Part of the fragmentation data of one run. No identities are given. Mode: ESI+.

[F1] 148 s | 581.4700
{"productMz": [59.0625, 161.1328, 301.1415, 302.1450, 303.1430, 369.3492, 370.3562, 393.0840, 459.2175, 460.2207, 496.3578, 506.3642, 521.2750, 523.3600, 524.3710, 524.3940, 525.1833, 545.4708, 546.4532, 562.3244, 563.4765, 581.4783], "height": [55, 18, 98, 119, 97, 43, 219, 17, 21, 82, 27, 37, 122, 45, 139, 33, 65, 31, 45, 24, 35, 999]}

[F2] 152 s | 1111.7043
{"productMz": [474.3732, 475.3723, 487.2775, 546.3554, 637.2983, 654.3202, 659.2878, 660.2988, 661.3096, 1111.6890], "height": [23, 77, 74, 999, 109, 31, 132, 22, 37, 768]}

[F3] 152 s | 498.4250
{"productMz": [89.0592, 104.1108, 119.0870, 133.0861, 177.1088, 178.1190, 184.0740, 185.0815, 199.1709, 218.1812, 283.1758, 284.1808, 285.1833, 301.1413, 347.2199, 372.9726, 438.2116, 445.3790, 480.3171, 481.3880, 481.4068, 498.4252], "height": [22, 31, 53, 42, 18, 37, 28, 31, 13, 27, 164, 221, 215, 16, 116, 27, 39, 97, 20, 99, 154, 999]}

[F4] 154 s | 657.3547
{"productMz": [527.1902, 528.1918, 581.2442, 582.2453, 583.2502, 584.2542, 637.3082, 638.3103, 639.3120, 640.3162], "height": [29, 50, 50, 47, 95, 278, 116, 111, 51, 999]}

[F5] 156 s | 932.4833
{"productMz": [581.2425, 637.3072, 654.3331, 932.4868], "height": [124, 999, 464, 105]}

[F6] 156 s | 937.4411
{"productMz": [301.1404, 659.2878, 937.4403], "height": [353, 958, 999]}

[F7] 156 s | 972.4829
{"productMz": [525.1793, 581.2429, 637.3063, 638.3086, 654.3342, 655.3289, 972.4818], "height": [26, 144, 999, 181, 338, 59, 283]}

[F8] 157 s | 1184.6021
{"productMz": [119.0853, 397.1999, 411.1767, 531.2736, 548.2997, 637.3080, 654.3340, 1184.6017], "height": [23, 50, 29, 999, 150, 63, 31, 592]}

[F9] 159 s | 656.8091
{"productMz": [337.0247, 395.0911, 525.1799, 526.1840, 527.1873, 581.2393, 582.2476, 583.2479, 584.2516, 637.3066, 638.3093, 639.3141, 640.3145, 648.2964, 654.3373, 656.8127], "height": [26, 20, 53, 35, 85, 253, 104, 388, 44, 693, 50, 999, 197, 25, 110, 258]}

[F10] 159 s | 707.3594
{"productMz": [71.0617, 184.0730, 581.2465, 637.2961, 637.3095, 647.3323, 654.3525, 656.7748, 656.7950, 659.2813, 660.2989, 671.3870, 690.5203, 705.0889, 705.1302, 707.3592], "height": [183, 18, 18, 10, 13, 20, 52, 25, 19, 14, 12, 9, 9, 12, 12, 999]}

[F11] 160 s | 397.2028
{"productMz": [95.0488, 107.0896, 111.0446, 113.0667, 119.0843, 133.0673, 135.0825, 145.1053, 157.1038, 199.1109, 256.9669, 263.1271, 263.1393, 296.2052, 315.2209, 333.2565, 337.2920, 379.3044, 397.2017], "height": [21, 14, 18, 28, 359, 101, 66, 37, 22, 46, 21, 125, 28, 23, 70, 56, 24, 26, 999]}

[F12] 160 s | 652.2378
{"productMz": [184.0683, 184.0820, 321.2034, 361.1441, 462.2380, 579.2202, 592.4648, 633.2625, 635.2925, 635.3787, 637.3228, 652.2299], "height": [27, 20, 41, 25, 21, 48, 32, 37, 999, 62, 42, 25]}

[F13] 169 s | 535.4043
{"productMz": [59.0638, 89.0612, 119.0833, 120.0905, 133.0868, 159.1083, 175.0975, 177.1103, 237.1840, 257.3024, 279.2327, 280.2456, 313.3134, 319.1936, 397.0392, 406.2619, 415.2603, 476.3130, 517.4290, 517.4645, 518.4238, 526.8867], "height": [42, 26, 68, 60, 175, 52, 109, 138, 42, 44, 184, 23, 24, 336, 82, 83, 112, 120, 94, 157, 188, 999]}

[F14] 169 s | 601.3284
{"productMz": [59.0592, 71.0625, 321.2654, 323.2810, 425.3322, 541.3403, 541.3862, 583.4672], "height": [125, 689, 145, 243, 167, 567, 252, 999]}

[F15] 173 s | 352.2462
{"productMz": [59.0625, 74.0981, 149.0172, 335.2720], "height": [43, 999, 46, 115]}

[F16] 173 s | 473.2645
{"productMz": [59.0627, 119.0863, 301.1517, 413.2639, 420.3937, 473.2634], "height": [126, 12, 21, 46, 27, 999]}

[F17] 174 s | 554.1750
{"productMz": [207.0319, 223.0631, 266.9985, 281.0513, 297.0803, 341.0183, 355.0709, 371.1020, 429.0913, 445.1268, 519.1383, 537.1530, 554.1760], "height": [100, 244, 202, 204, 60, 33, 678, 999, 21, 28, 52, 108, 276]}

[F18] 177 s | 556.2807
{"productMz": [159.0798, 207.0320, 209.0302, 223.0635, 224.0622, 225.0600, 266.9998, 267.9988, 268.9958, 281.0502, 282.0478, 283.0466, 299.0820, 355.0708, 356.0693, 357.0679, 371.1006, 372.1017, 373.0998, 521.1379, 539.1481, 539.2572], "height": [43, 80, 60, 198, 56, 138, 145, 51, 157, 129, 61, 145, 44, 238, 171, 668, 355, 247, 999, 74, 135, 238]}

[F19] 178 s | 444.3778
{"productMz": [59.0623, 88.1153, 95.0899, 135.1086, 163.1464, 199.1655, 207.1761, 265.2481, 266.2663, 302.1458, 323.2287, 363.2915, 363.3659, 381.3596, 395.3307, 408.3956, 408.4222, 409.3470, 409.3720, 409.3898, 427.3761], "height": [853, 149, 103, 246, 34, 37, 38, 86, 43, 184, 47, 151, 579, 516, 158, 999, 160, 374, 134, 321, 409]}

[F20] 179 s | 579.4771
{"productMz": [59.0624, 301.1408, 561.4882], "height": [22, 999, 100]}

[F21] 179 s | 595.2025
{"productMz": [59.0624, 279.2291, 280.2341, 297.2516, 317.1191, 391.3547, 392.3547, 392.3723, 436.3566, 464.3807, 477.3821, 524.4602, 535.3012, 535.3815, 542.4658, 542.4882, 559.4670, 560.4731, 577.4761, 577.5139, 578.4879, 595.2031], "height": [201, 27, 18, 10, 40, 20, 12, 13, 17, 9, 9, 22, 10, 13, 74, 13, 38, 271, 60, 12, 185, 999]}

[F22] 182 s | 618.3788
{"productMz": [88.0786, 88.1120, 119.0826, 184.0765, 185.0744, 263.1283, 282.2612, 337.2248, 337.2340, 338.2372, 340.2556, 435.1695, 531.2775, 556.2036, 559.1635, 573.3160, 583.3940, 600.4706, 601.3234, 601.5444, 618.3745], "height": [8, 259, 16, 12, 7, 9, 8, 13, 18, 44, 14, 47, 88, 6, 12, 8, 6, 6, 17, 21, 999]}

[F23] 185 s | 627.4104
{"productMz": [59.0632, 167.0684, 168.0752, 203.1447, 219.1738, 301.1484, 349.2664, 349.2829, 433.3663, 434.3717, 505.2133, 567.2152, 567.3010, 567.3700, 610.3868, 610.4091], "height": [84, 41, 32, 63, 999, 39, 46, 20, 112, 261, 24, 57, 83, 103, 31, 190]}

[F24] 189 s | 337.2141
{"productMz": [59.0623, 201.0474, 279.0950, 337.2107], "height": [999, 70, 83, 577]}

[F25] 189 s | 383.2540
{"productMz": [301.1412, 323.2246, 324.2278, 341.2366, 383.2502], "height": [92, 999, 25, 48, 809]}

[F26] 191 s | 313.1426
{"productMz": [91.0547, 101.0664, 121.0307, 149.0240, 175.1480, 176.1151, 205.0885, 239.0778, 263.2306, 281.2474, 295.1349, 295.2271, 296.1931, 313.1459], "height": [757, 22, 27, 999, 22, 22, 340, 51, 27, 70, 28, 28, 48, 616]}

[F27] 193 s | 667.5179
{"productMz": [309.2118, 323.2253, 341.2297, 383.2504, 607.5006, 649.4987, 665.3807, 667.5184], "height": [163, 136, 8, 33, 119, 6, 8, 999]}

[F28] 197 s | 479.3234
{"productMz": [59.0629, 88.1126, 89.0719, 89.1160, 149.0226, 338.2004, 391.2953, 397.2421, 419.2450, 419.3377, 443.3893, 461.3906, 462.3358, 479.3280], "height": [208, 300, 14, 77, 8, 15, 12, 7, 7, 16, 16, 52, 9, 999]}

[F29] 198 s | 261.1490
{"productMz": [54.9859, 95.0878, 98.9746, 99.9770, 116.9868, 139.0065, 140.0059, 141.0433, 142.0356, 158.9980, 159.0269, 159.9095, 160.0011, 160.0412, 200.0619, 201.0283, 201.0606, 201.0769, 220.0281, 226.1812, 243.1859, 244.1510], "height": [27, 36, 999, 415, 26, 43, 120, 29, 58, 194, 128, 61, 118, 220, 69, 52, 115, 52, 54, 55, 76, 38]}

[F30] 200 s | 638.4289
{"productMz": [59.0619, 165.0297, 184.0685, 242.0669, 297.1273, 337.0187, 353.1910, 354.1912, 393.0945, 394.0841, 526.2166, 581.2770, 582.2864, 603.4984, 621.3398, 636.3348, 638.4321], "height": [103, 106, 69, 46, 52, 47, 227, 318, 68, 52, 188, 67, 924, 90, 55, 46, 999]}

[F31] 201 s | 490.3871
{"productMz": [55.0557, 59.0638, 83.0877, 100.1132, 143.0693, 151.0804, 217.1078, 313.2697, 313.2880, 391.2731, 414.3448, 432.3637, 455.3415, 473.3366, 473.3580, 490.3939], "height": [25, 33, 28, 348, 52, 15, 46, 185, 63, 49, 139, 392, 639, 141, 13, 999]}

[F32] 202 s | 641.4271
{"productMz": [203.1440, 219.1741, 624.4100, 641.4359], "height": [33, 999, 58, 868]}

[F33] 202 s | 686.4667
{"productMz": [113.1320, 149.0230, 167.0324, 205.0856, 261.1475, 279.1591, 296.1914, 390.0484, 391.2825, 408.3050, 408.3198, 686.4579], "height": [30, 296, 64, 74, 36, 276, 22, 46, 999, 37, 24, 162]}

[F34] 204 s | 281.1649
{"productMz": [121.0276, 122.0313, 123.0351, 149.0229, 150.0262, 151.0284, 205.0870, 206.0896, 207.0904, 263.2341, 281.1638], "height": [28, 40, 30, 563, 792, 999, 44, 107, 198, 28, 203]}

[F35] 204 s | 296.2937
{"productMz": [121.0282, 149.0232, 205.0859, 279.1578, 296.2943], "height": [39, 999, 181, 179, 190]}

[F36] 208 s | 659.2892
{"productMz": [89.0594, 133.0858, 177.1113, 221.1415, 243.1444, 265.1698, 297.3272, 309.2035, 341.3427, 381.2934, 385.3682, 524.8254, 599.4496, 623.4562, 624.1688, 650.9743, 651.4667, 657.3680], "height": [174, 245, 177, 91, 53, 55, 52, 84, 101, 53, 141, 54, 101, 76, 74, 999, 60, 136]}

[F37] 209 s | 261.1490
{"productMz": [54.9880, 98.9755, 99.9788, 100.0421, 139.0084, 140.0031, 140.9835, 141.0064, 141.0429, 158.9971, 159.0297, 159.0399, 159.9990, 160.0192, 160.0345, 160.0497, 201.0260, 201.0692, 220.0637, 220.0951, 226.1592, 226.1831], "height": [68, 999, 264, 29, 34, 154, 34, 128, 46, 264, 176, 36, 146, 30, 158, 61, 95, 136, 71, 61, 36, 29]}

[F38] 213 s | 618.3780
{"productMz": [59.0625, 88.1115, 149.0181, 338.2397, 339.3368, 340.3385, 377.2122, 425.3141, 441.3195, 453.3486, 455.3437, 498.1900, 513.1594, 558.1556, 559.1547, 583.4208, 583.5128, 600.4528, 601.4593, 601.5134, 609.9232, 618.3831], "height": [7, 137, 9, 13, 36, 33, 10, 22, 68, 8, 20, 12, 8, 22, 60, 13, 23, 23, 36, 18, 18, 999]}

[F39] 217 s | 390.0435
{"productMz": [88.1131, 129.0513, 130.0552, 131.0583, 133.0605, 149.0253, 167.0364, 169.0872, 223.2057, 263.2401, 281.2464, 329.9196, 349.0514, 349.0698, 355.1945, 355.2387, 355.2624, 355.2958, 372.3085, 373.2487, 373.3197, 373.3358], "height": [139, 130, 206, 75, 107, 134, 219, 64, 245, 53, 110, 60, 92, 92, 124, 186, 93, 320, 127, 159, 999, 211]}

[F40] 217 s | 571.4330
{"productMz": [89.0597, 133.0851, 155.0998, 177.1119, 221.1372, 243.1503, 293.2060, 385.3625, 397.2437, 399.8145, 413.2733, 428.2650, 436.7741, 451.3351, 518.4681, 536.4813, 547.3306, 547.3566, 554.3933, 562.9118, 563.4263, 571.4285], "height": [35, 46, 10, 40, 28, 15, 16, 18, 10, 11, 69, 27, 16, 10, 13, 22, 14, 10, 21, 281, 29, 999]}

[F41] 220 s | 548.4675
{"productMz": [119.0863, 133.0643, 177.1453, 251.1962, 263.1256, 279.2326, 317.0955, 341.0378, 355.0678, 385.3442, 397.2098, 411.1706, 489.2473, 513.3801, 513.4368, 515.1151, 515.1344, 531.1457, 531.1633, 531.2723, 531.4443, 548.4703], "height": [175, 89, 46, 121, 85, 263, 46, 53, 111, 40, 44, 67, 175, 62, 143, 65, 62, 85, 85, 670, 694, 999]}

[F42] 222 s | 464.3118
{"productMz": [74.0973, 149.0222, 165.0898, 181.0245, 341.0272, 341.0538, 423.3264, 429.3772, 447.2900, 447.3735, 447.3893, 464.3173], "height": [389, 22, 104, 92, 60, 25, 326, 83, 999, 46, 51, 226]}

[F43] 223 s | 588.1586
{"productMz": [135.0638, 326.9646, 326.9773, 341.0212, 388.9762, 388.9945, 391.2799, 403.0187, 403.0383, 415.0356, 465.0518, 477.0505, 481.0738, 493.0787, 493.1115, 553.0952, 553.1136, 553.1458, 553.4383, 571.1310, 571.4317, 588.1536], "height": [307, 327, 156, 34, 149, 24, 36, 61, 189, 629, 170, 999, 173, 200, 94, 71, 178, 71, 71, 174, 22, 372]}

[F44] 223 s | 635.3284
{"productMz": [59.0619, 163.1092, 215.1435, 219.1734, 223.0576, 241.1965, 271.2043, 271.2120, 279.1120, 335.1659, 335.1823, 355.2186, 361.0949, 467.1383, 523.1968, 579.2639, 618.4391, 635.3239], "height": [12, 20, 9, 58, 14, 15, 16, 17, 11, 8, 8, 5, 23, 76, 154, 192, 5, 999]}

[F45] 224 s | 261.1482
{"productMz": [98.9769, 99.9771, 124.0237, 141.0073, 141.0374, 158.9965, 159.9982, 160.0319, 160.0401, 201.0257, 201.0587, 202.1158], "height": [999, 209, 160, 306, 51, 108, 218, 73, 145, 163, 41, 82]}

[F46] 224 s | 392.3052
{"productMz": [57.0724, 71.0870, 113.1317, 121.0302, 149.0235, 150.0266, 167.0337, 168.0373, 279.1592, 280.1637], "height": [21, 35, 24, 23, 999, 539, 136, 68, 46, 76]}

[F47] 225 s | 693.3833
{"productMz": [59.0626, 184.0710, 301.1451, 302.1415, 303.1453, 413.2654, 414.2699, 415.2515, 415.2750, 633.3848, 633.4686, 691.2770, 693.3851], "height": [44, 6, 59, 57, 40, 78, 173, 9, 125, 13, 13, 5, 999]}

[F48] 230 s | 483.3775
{"productMz": [59.0598, 59.0692, 87.0425, 88.1105, 89.0604, 89.0686, 133.0855, 155.0969, 177.1077, 221.1393, 340.2044, 341.3488, 348.7197, 363.2564, 415.2563, 448.4005, 466.3477, 474.8613, 475.3533, 483.3755], "height": [13, 26, 19, 16, 44, 19, 115, 17, 32, 61, 38, 25, 77, 39, 14, 29, 119, 452, 90, 999]}

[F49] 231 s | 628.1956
{"productMz": [73.0481, 207.0314, 223.0632, 241.0736, 266.9978, 281.0509, 297.0813, 341.0175, 355.0700, 371.1009, 389.1116, 429.0880, 445.1203, 593.1553, 611.1682, 628.1946], "height": [21, 75, 280, 37, 195, 204, 94, 192, 898, 999, 28, 177, 317, 104, 76, 628]}

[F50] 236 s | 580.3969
{"productMz": [119.0857, 133.0635, 184.0713, 293.2091, 301.1408, 302.1468, 325.1267, 399.1507, 429.3170, 443.2824, 473.1682, 544.4932, 545.4978, 562.4957, 563.3734, 563.4942, 563.5735], "height": [273, 35, 30, 64, 692, 689, 61, 36, 24, 88, 29, 33, 70, 250, 999, 27, 30]}

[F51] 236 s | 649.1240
{"productMz": [135.0607, 184.0726, 259.1128, 475.0111, 476.0054, 476.0350, 491.3519, 537.9950, 538.0233, 554.0513, 554.0728, 587.0038, 589.1063, 589.2115, 589.4236, 614.0836, 616.1782, 631.1689, 632.4781, 647.0639, 649.1264], "height": [9, 16, 8, 18, 27, 6, 8, 11, 33, 12, 11, 7, 7, 7, 14, 30, 7, 7, 7, 7, 999]}

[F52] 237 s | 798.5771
{"productMz": [149.0233, 167.0347, 184.0735, 261.1494, 279.1602, 391.2846, 408.3135, 780.5556], "height": [134, 37, 173, 27, 56, 893, 31, 999]}

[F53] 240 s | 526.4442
{"productMz": [88.1122, 326.9777, 413.2752, 415.0283, 473.4434, 491.4342, 491.4576, 509.3860, 509.4641, 526.4469], "height": [300, 36, 20, 27, 73, 45, 30, 15, 91, 999]}

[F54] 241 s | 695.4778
{"productMz": [59.0620, 163.1072, 219.1740, 242.1123, 415.2625, 460.2753, 566.3472, 579.5414, 580.5389, 597.4379, 622.3881, 635.3960, 678.4474, 695.4759], "height": [20, 26, 857, 74, 36, 88, 28, 21, 999, 22, 114, 45, 452, 675]}

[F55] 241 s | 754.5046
{"productMz": [59.0578, 128.9571, 184.0775, 413.2718, 414.2767, 415.2741, 476.3701, 606.8375, 620.4064, 647.2382, 694.3873, 694.4402, 694.7899, 696.3663, 696.3943, 737.5444, 754.5007], "height": [39, 27, 48, 12, 12, 12, 39, 43, 15, 60, 134, 31, 62, 16, 62, 16, 999]}

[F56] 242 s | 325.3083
{"productMz": [86.0947, 88.1137, 121.1038, 137.1292, 163.1509, 193.2013, 307.1541, 307.2945], "height": [265, 401, 157, 167, 364, 198, 999, 750]}

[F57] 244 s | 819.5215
{"productMz": [184.0735, 413.2670, 429.2417, 489.2443, 715.4622, 760.4401, 801.5735, 801.5993, 819.5312], "height": [75, 24, 999, 26, 31, 84, 89, 57, 306]}

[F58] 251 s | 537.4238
{"productMz": [59.0620, 88.1199, 162.1014, 281.0512, 375.2955, 417.3078, 445.3568, 477.3114, 477.3366, 478.1096, 501.4602, 504.1266, 519.3594, 519.4511, 519.4865, 520.2299, 520.4407, 535.7137, 537.4285], "height": [110, 9, 16, 32, 6, 46, 27, 98, 76, 28, 29, 22, 22, 29, 15, 15, 7, 22, 999]}

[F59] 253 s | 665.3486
{"productMz": [119.0850, 133.0639, 235.1489, 237.1638, 251.1426, 279.1226, 307.1194, 369.2139, 395.1913, 411.1833, 413.1969, 429.1950, 441.1948, 531.2791, 545.2620, 603.4418, 605.4138, 605.4399, 607.4460, 647.5391, 663.1733, 665.3503], "height": [120, 100, 48, 199, 17, 82, 36, 23, 15, 91, 26, 84, 54, 39, 49, 33, 26, 36, 21, 16, 21, 999]}

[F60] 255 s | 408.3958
{"productMz": [71.0857, 113.1329, 149.0228, 167.0347, 261.1478, 279.1576, 391.2848], "height": [24, 24, 999, 130, 33, 96, 595]}

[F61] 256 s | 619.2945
{"productMz": [117.0084, 361.1599, 417.2123, 533.2312, 559.4588, 563.2219, 563.2463, 589.2911, 619.2957], "height": [26, 20, 10, 18, 6, 10, 17, 104, 999]}

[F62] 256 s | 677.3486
{"productMz": [59.0623, 101.1049, 399.3021, 413.2702, 538.3755, 557.1494, 558.1576, 579.5142, 579.5312, 579.5666, 616.1594, 616.2016, 617.1773, 617.3830, 617.4005, 617.4363, 617.4727, 619.4033, 677.3514], "height": [94, 10, 6, 6, 7, 6, 8, 6, 26, 10, 17, 7, 180, 6, 5, 56, 15, 24, 999]}

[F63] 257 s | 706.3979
{"productMz": [88.1116, 184.0736, 185.0756, 252.1271, 301.1442, 316.1817, 337.2648, 413.2639, 428.2939, 588.9383, 648.5266, 671.4559, 689.3556, 689.4075, 689.4882, 689.5242, 706.4009], "height": [145, 40, 11, 9, 16, 7, 7, 31, 37, 10, 59, 17, 5, 16, 9, 10, 999]}

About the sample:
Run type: pooled QC
Method: reversed-phase LC-MS QTOF positive mode
Title: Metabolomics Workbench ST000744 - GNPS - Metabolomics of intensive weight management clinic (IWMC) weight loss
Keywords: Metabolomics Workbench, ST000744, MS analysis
